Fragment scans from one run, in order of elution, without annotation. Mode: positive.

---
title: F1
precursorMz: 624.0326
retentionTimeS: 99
mz: [204.9722, 287.9467, 289.9419, 290.9292, 331.9539, 349.9657, 351.9615, 393.9729, 395.9656, 413.9767, 415.9738, 455.9884, 475.9932, 477.9903, 540.0030, 558.0178, 622.0274, 624.0328]
height: [3, 4, 4, 6, 3, 3, 3, 7, 3, 4, 5, 5, 8, 6, 14, 5, 100, 4]

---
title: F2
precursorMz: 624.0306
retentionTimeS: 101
mz: [290.9230, 331.9471, 333.9443, 351.9660, 353.9539, 393.9698, 413.9768, 415.9690, 455.9842, 475.9910, 477.9897, 540.0065, 558.0146, 622.0292, 624.0304]
height: [5, 6, 3, 4, 4, 7, 6, 3, 6, 3, 3, 14, 4, 100, 4]

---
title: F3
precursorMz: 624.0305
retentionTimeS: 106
mz: [351.9590, 393.9727, 413.9758, 415.9690, 455.9852, 477.9925, 540.0042, 558.0150, 622.0292, 624.0292]
height: [5, 6, 5, 4, 5, 7, 12, 4, 100, 5]

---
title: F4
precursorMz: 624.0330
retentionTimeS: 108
mz: [287.9501, 290.9251, 331.9536, 351.9601, 373.9571, 393.9696, 413.9754, 415.9729, 455.9918, 457.9843, 475.9923, 477.9876, 540.0054, 558.0132, 622.0287, 624.0352]
height: [3, 5, 6, 3, 4, 5, 5, 6, 5, 3, 10, 6, 16, 7, 100, 4]

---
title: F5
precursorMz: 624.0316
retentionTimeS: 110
mz: [331.9512, 393.9743, 413.9792, 415.9725, 455.9898, 475.9915, 477.9851, 478.9846, 540.0047, 558.0179, 622.0288, 624.0287]
height: [4, 6, 6, 5, 4, 6, 6, 3, 11, 5, 100, 4]

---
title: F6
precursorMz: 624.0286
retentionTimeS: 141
mz: [248.9132, 289.9464, 291.9365, 331.9524, 393.9696, 415.9732, 455.9827, 475.9924, 477.9898, 540.0076, 541.0095, 558.0132, 622.0290, 622.1287, 624.0305]
height: [3, 4, 5, 8, 6, 5, 7, 7, 8, 15, 3, 6, 100, 4, 4]

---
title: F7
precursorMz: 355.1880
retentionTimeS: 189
mz: [173.0919, 355.1883]
height: [6, 100]

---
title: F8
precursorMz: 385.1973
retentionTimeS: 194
mz: [95.0851, 105.0726, 117.0728, 128.0680, 139.0710, 145.0996, 175.1070, 245.1153, 305.1361, 306.1384, 307.1400, 367.2054, 383.2116]
height: [4, 7, 4, 4, 5, 5, 4, 6, 100, 22, 6, 4, 8]

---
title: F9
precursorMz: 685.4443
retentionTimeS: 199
mz: [100.1123, 142.0853, 149.0921, 199.1816, 200.1846, 210.1491, 211.1511, 227.1760, 228.1796, 241.1880, 354.2746, 355.2782, 467.3577, 468.3596, 469.3614, 685.4384]
height: [36, 5, 7, 10, 5, 8, 4, 22, 4, 4, 100, 32, 48, 20, 3, 3]

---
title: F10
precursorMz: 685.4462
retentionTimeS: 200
mz: [100.1118, 210.1479, 227.1754, 257.1438, 327.1831, 354.2762, 355.2766, 356.2794, 467.2453, 467.3584, 468.3635, 469.3623, 682.4106]
height: [28, 16, 16, 4, 7, 100, 29, 6, 5, 66, 24, 8, 7]

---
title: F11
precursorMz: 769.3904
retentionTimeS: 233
mz: [355.1884, 356.1885, 437.1932, 438.1965, 439.1996]
height: [15, 6, 100, 24, 6]

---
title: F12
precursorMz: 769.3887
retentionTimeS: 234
mz: [241.1180, 355.1896, 356.1898, 437.1936, 437.2637, 438.1965, 439.1941]
height: [3, 27, 4, 100, 5, 33, 11]

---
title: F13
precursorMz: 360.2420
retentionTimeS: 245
mz: [163.1152, 360.2411]
height: [13, 100]

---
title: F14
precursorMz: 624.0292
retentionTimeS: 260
mz: [269.9380, 287.9436, 331.9500, 349.9604, 351.9584, 352.9412, 393.9674, 413.9734, 455.9903, 475.9938, 477.9860, 540.0080, 558.0178, 622.0277, 624.0309]
height: [5, 5, 4, 5, 3, 3, 8, 6, 5, 4, 8, 13, 6, 100, 6]

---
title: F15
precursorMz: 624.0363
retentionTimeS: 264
mz: [274.9347, 287.9505, 291.9425, 329.9544, 331.9496, 393.9693, 413.9764, 415.9705, 455.9851, 475.9932, 477.9873, 540.0035, 541.0080, 558.0162, 622.0288, 624.0410]
height: [4, 3, 4, 3, 5, 6, 6, 7, 4, 4, 7, 19, 4, 4, 100, 4]

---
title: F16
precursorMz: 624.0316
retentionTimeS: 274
mz: [477.9889, 540.0062, 541.0193, 558.0203, 622.0288]
height: [7, 10, 3, 4, 100]

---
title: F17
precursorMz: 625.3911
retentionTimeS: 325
mz: [213.1284, 243.1202, 287.1455, 287.9422, 289.9378, 293.2104, 351.9600, 393.9756, 413.9736, 455.9908, 476.0013, 540.0045, 541.0134, 558.0193, 622.0294, 622.4685, 623.0328, 625.3914]
height: [3, 3, 3, 4, 6, 4, 3, 6, 5, 3, 6, 9, 4, 7, 50, 3, 13, 100]

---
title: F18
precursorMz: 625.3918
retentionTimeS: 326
mz: [125.9924, 292.9193, 309.9502, 331.9521, 352.9414, 391.9720, 393.9713, 413.9714, 416.9924, 475.9917, 477.9857, 478.9931, 540.0035, 558.0220, 622.0292, 622.4374, 623.0276, 625.3951]
height: [5, 3, 4, 7, 5, 3, 3, 7, 4, 7, 5, 3, 13, 3, 54, 4, 24, 100]

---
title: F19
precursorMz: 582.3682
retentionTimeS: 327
mz: [186.0831, 199.1786, 227.1763, 243.1219, 293.2030, 331.1704, 340.2609, 372.1839, 453.3403, 454.3382, 566.4281, 567.4232, 582.3697]
height: [9, 13, 26, 8, 6, 6, 15, 5, 7, 7, 37, 19, 100]

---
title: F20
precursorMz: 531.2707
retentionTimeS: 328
mz: [121.0659, 133.0856, 147.0818, 150.0670, 163.1144, 175.0736, 177.1183, 191.1064, 209.1185, 221.1372, 233.1882, 234.1921, 277.2140, 278.2154, 321.2433, 322.2415, 403.2318, 403.3128, 404.2370, 515.3577, 516.3585, 517.3740]
height: [22, 14, 7, 6, 8, 8, 8, 6, 8, 9, 17, 13, 19, 7, 11, 6, 39, 6, 15, 100, 42, 6]

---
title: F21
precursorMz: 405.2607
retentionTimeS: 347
mz: [133.1015, 405.2617]
height: [5, 100]

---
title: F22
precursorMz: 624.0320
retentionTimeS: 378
mz: [477.9880, 540.0058, 558.0162, 622.0282]
height: [5, 11, 3, 100]

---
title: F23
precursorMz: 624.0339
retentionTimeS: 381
mz: [475.9937, 477.9858, 540.0043, 622.0289, 624.0320]
height: [3, 4, 13, 100, 4]

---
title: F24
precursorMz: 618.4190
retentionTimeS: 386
mz: [204.9803, 206.9705, 245.9334, 269.9401, 289.9453, 290.9331, 329.9604, 331.9496, 333.9448, 337.0939, 393.9679, 413.9762, 415.9719, 455.9884, 475.9971, 477.9953, 478.9753, 540.0097, 540.9987, 558.0146, 616.3896, 618.4144]
height: [36, 46, 36, 46, 40, 34, 36, 47, 33, 34, 63, 100, 64, 100, 47, 73, 64, 97, 54, 75, 59, 70]

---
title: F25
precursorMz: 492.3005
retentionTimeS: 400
mz: [379.1714, 380.1728, 405.2561, 484.8168, 490.3199, 492.3000]
height: [8, 7, 12, 10, 9, 100]

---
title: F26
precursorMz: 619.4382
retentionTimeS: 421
mz: [206.9704, 245.9350, 248.9820, 267.9377, 287.9438, 289.9459, 290.9229, 309.9554, 331.9521, 333.9476, 349.9584, 351.9589, 393.9705, 413.9819, 415.9704, 455.9862, 477.9899, 540.0051, 541.0061, 558.0123, 559.0135, 619.4324]
height: [27, 21, 26, 20, 22, 25, 20, 21, 21, 29, 18, 20, 96, 22, 26, 50, 51, 100, 22, 56, 22, 86]

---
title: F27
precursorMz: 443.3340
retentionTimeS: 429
mz: [215.1439, 443.3342]
height: [5, 100]

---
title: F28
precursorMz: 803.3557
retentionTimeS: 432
mz: [220.0960, 234.1059, 283.2038, 347.1835, 366.0638, 368.0627, 490.2517, 676.2598, 676.3538, 677.2625, 678.2551, 679.2534, 783.3676, 784.3730, 803.3556]
height: [6, 3, 3, 4, 7, 4, 3, 43, 3, 8, 18, 8, 6, 5, 100]

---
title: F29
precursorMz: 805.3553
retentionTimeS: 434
mz: [184.0753, 220.0951, 366.0697, 368.0637, 490.2529, 676.2555, 677.2615, 678.2557, 679.2591, 680.2656, 690.2801, 691.2805, 784.3724, 803.3583, 805.3559]
height: [4, 6, 3, 4, 4, 30, 16, 29, 11, 3, 3, 4, 2, 81, 100]

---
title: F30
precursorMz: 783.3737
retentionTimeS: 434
mz: [170.1182, 180.1036, 181.1048, 184.0708, 198.1117, 214.1435, 283.2007, 298.0798, 300.0752, 311.1929, 316.0903, 318.0916, 325.2122, 326.2155, 438.2959, 456.2997, 457.3022, 458.1743, 559.2279, 727.4581, 781.3709, 783.3702]
height: [11, 30, 6, 10, 31, 49, 36, 6, 15, 21, 11, 8, 20, 7, 7, 17, 7, 8, 6, 7, 71, 100]

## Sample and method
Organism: Cyanobacteria
Mass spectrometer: maXis
Data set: Cyanobacteria Plate 32 33 34
